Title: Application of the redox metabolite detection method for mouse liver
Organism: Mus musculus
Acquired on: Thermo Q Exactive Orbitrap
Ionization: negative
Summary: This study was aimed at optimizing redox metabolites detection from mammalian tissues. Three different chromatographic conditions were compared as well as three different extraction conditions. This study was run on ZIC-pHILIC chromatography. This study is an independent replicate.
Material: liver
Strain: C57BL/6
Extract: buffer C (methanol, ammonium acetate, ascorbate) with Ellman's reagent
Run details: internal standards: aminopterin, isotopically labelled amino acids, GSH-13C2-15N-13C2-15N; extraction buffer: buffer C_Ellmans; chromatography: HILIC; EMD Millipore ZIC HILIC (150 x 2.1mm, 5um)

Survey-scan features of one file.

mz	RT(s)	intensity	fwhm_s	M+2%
122.025	299	7.7e4	28	-
118.041	299	7.6e4	16	-
258.000	299	7.4e4	9	-
90.971	299	7.2e4	6	-
225.186	299	7.0e4	5	-
108.004	299	6.6e4	7	-
266.151	299	6.5e4	23	-
224.083	299	5.7e4	11	-
175.010	299	5.4e4	9	-
187.098	299	5.2e4	9	-
107.050	299	4.9e4	10	-
257.240	299	4.5e4	13	-
113.024	299	4.4e4	12	-
292.964	299	4.3e4	7	-
234.969	299	3.8e4	7	-
177.979	299	3.6e4	6	-
181.992	299	3.4e4	7	-
105.019	300	8.6e4	9	-
153.988	300	4.5e4	7	-
244.066	300	4.1e4	6	-
663.118	300	3.4e4	9	-
495.892	300	3.0e4	9	-
115.076	302	4.2e5	115	-
89.021	302	1.5e5	6	-
201.058	302	9.5e4	9	-
89.020	302	8.1e4	13	-
133.087	302	7.6e4	28	-
137.036	302	6.5e4	21	-
149.097	302	5.7e4	18	-
306.967	302	5.3e4	4	-
168.984	302	5.1e4	15	-
201.002	302	4.6e4	7	-
135.045	302	4.5e4	13	-
265.164	302	3.7e4	11	-
152.035	302	3.6e4	10	-
395.173	302	3.5e4	3	-
283.256	302	3.2e4	21	-
93.018	302	3.1e4	6	-
134.047	303	8.2e4	39	-
121.041	303	6.5e4	24	-
395.008	303	6.5e4	9	-
98.025	303	5.7e4	13	-
102.056	303	4.7e4	9	-
161.009	303	4.3e4	9	-
337.205	303	3.5e4	6	-
164.989	305	4.3e4	9	-
88.041	305	3.8e4	13	-
298.156	305	3.7e4	7	-
190.036	305	3.7e4	6	-
94.993	305	3.1e4	6	-
96.977	306	1.2e5	40	-
584.977	306	7.9e4	27	-
353.201	306	4.9e4	4	-
182.010	306	4.0e4	9	-
116.934	306	3.1e4	6	-
153.992	308	9.9e4	6	-
117.056	308	5.1e4	21	-
137.967	308	4.3e4	13	-
395.174	308	3.1e4	4	-
173.082	308	3.1e4	6	-
297.153	309	1.6e5	46	-
818.559	309	1.5e5	24	-
179.989	309	9.4e4	57	-
820.574	309	8.8e4	19	-
169.087	309	6.4e4	22	-
145.123	309	5.8e4	15	-
239.140	309	4.9e4	21	-
835.908	309	4.9e4	21	-
457.943	309	4.4e4	10	-
221.182	309	4.0e4	12	-
305.212	309	3.9e4	7	-
122.033	309	3.6e4	7	-
238.128	309	3.3e4	3	-
116.035	309	3.1e4	6	-
267.143	309	3.0e4	7	-
100.986	311	2.4e5	121	-
856.889	311	7.0e4	46	-
74.991	311	6.8e4	40	-
241.145	311	4.0e4	4	-
199.038	311	3.9e4	10	-
321.211	311	3.4e4	4	-
394.931	312	1.2e5	4	-
288.917	312	7.4e4	25	-
88.004	312	6.8e4	61	-
103.999	312	5.1e4	12	-
836.907	312	4.6e4	6	-
169.098	312	4.0e4	7	-
163.113	312	3.7e4	10	-
171.015	312	3.0e4	6	-
87.009	314	2.0e5	33	-
237.125	314	1.7e5	129	-
189.058	314	1.1e5	15	-
522.911	314	7.9e4	24	-
425.059	314	5.4e4	12	-
344.036	314	5.1e4	4	-
371.066	314	4.5e4	9	-
262.153	314	3.7e4	7	-
395.052	314	3.3e4	6	-
137.941	314	3.2e4	7	-
127.040	314	3.2e4	6	-
289.037	315	3.0e4	6	-
91.040	315	3.3e5	21	-
205.160	315	1.3e5	231	-
71.014	315	1.1e5	27	-
85.030	315	1.1e5	36	-
707.145	315	9.5e4	33	-
160.062	315	8.0e4	30	-
84.009	315	7.9e4	19	-
161.046	315	7.2e4	10	-
842.561	315	6.3e4	10	-
172.023	315	5.9e4	9	-
187.098	315	5.8e4	12	-
270.252	315	5.1e4	9	-
277.144	315	5.1e4	3	-
294.180	315	4.6e4	18	-
92.022	315	4.5e4	37	-
582.019	315	4.4e4	6	-
367.358	315	4.3e4	12	-
846.592	315	4.1e4	10	-
244.986	315	3.9e4	8	-
116.080	315	3.5e4	18	-
188.940	315	3.5e4	10	-
229.979	315	3.4e4	3	-
490.952	315	3.2e4	4	-
80.012	315	3.2e4	10	-
83.014	315	3.1e4	6	-
89.015	317	8.1e4	16	-
866.560	317	6.3e4	6	-
169.124	317	4.6e4	7	-
311.296	317	3.9e4	9	-
456.940	318	1.6e5	52	-
157.013	318	1.4e5	19	-
254.698	318	1.3e5	18	-
122.968	318	6.4e4	27	-
574.968	318	3.4e4	10	-
234.158	318	3.1e4	6	-
121.030	320	3.6e5	143	-
153.992	320	1.0e5	18	-
185.155	320	8.9e4	236	-
114.936	320	7.9e4	43	-
145.123	320	6.4e4	10	-
146.025	320	5.9e4	236	-
131.035	320	5.1e4	23	-
394.758	320	4.5e4	12	-
243.062	320	3.3e4	4	-
259.970	320	3.3e4	4	-
228.932	320	3.0e4	9	-
147.030	321	3.8e5	22	-
89.047	321	8.2e4	12	-
135.945	321	8.0e4	40	-
123.902	321	6.1e4	15	-
220.147	321	5.8e4	4	-
270.975	321	3.1e4	10	-
99.009	323	6.5e4	33	-
194.082	323	5.2e4	9	-
245.047	323	4.7e4	16	-
327.181	323	3.9e4	6	-
257.240	323	3.4e4	6	-
265.163	323	3.3e4	4	-
490.412	323	3.1e4	9	-
232.006	323	3.0e4	6	-
115.021	324	1.0e5	21	-
266.151	324	6.5e4	9	-
172.143	324	6.0e4	182	-
116.960	324	5.6e4	179	-
171.066	324	4.5e4	6	-
223.134	324	4.1e4	9	-
298.990	324	3.7e4	4	-
556.327	325	4.7e4	4	-
321.211	325	3.4e4	7	-
394.944	326	4.5e5	4	-
221.012	326	3.4e5	8	-
394.931	326	1.8e5	4	-
257.967	326	1.5e5	4	-
707.145	326	1.3e5	6	-
151.981	326	1.2e5	7	-
321.985	326	1.2e5	6	-
398.968	326	1.2e5	6	-
257.996	326	1.1e5	3	-
598.975	326	8.9e4	4	-
309.985	326	8.9e4	4	-
118.041	326	8.0e4	42	-
277.996	326	7.5e4	4	-
735.176	326	7.1e4	6	-
689.156	326	6.8e4	11	-
230.982	326	6.3e4	4	-
217.987	326	5.1e4	6	-
216.979	326	4.8e4	6	-
277.944	326	4.8e4	4	-
229.016	326	4.7e4	4	-
245.982	326	4.4e4	6	-
313.165	326	3.3e4	9	-
269.212	326	3.1e4	3	-
301.012	327	4.1e4	15	-
394.987	327	3.7e5	4	-
494.891	327	2.2e5	4	-
293.176	327	1.8e5	219	-
583.015	327	1.5e5	20	-
395.008	327	1.1e5	6	-
257.994	327	1.1e5	7	-
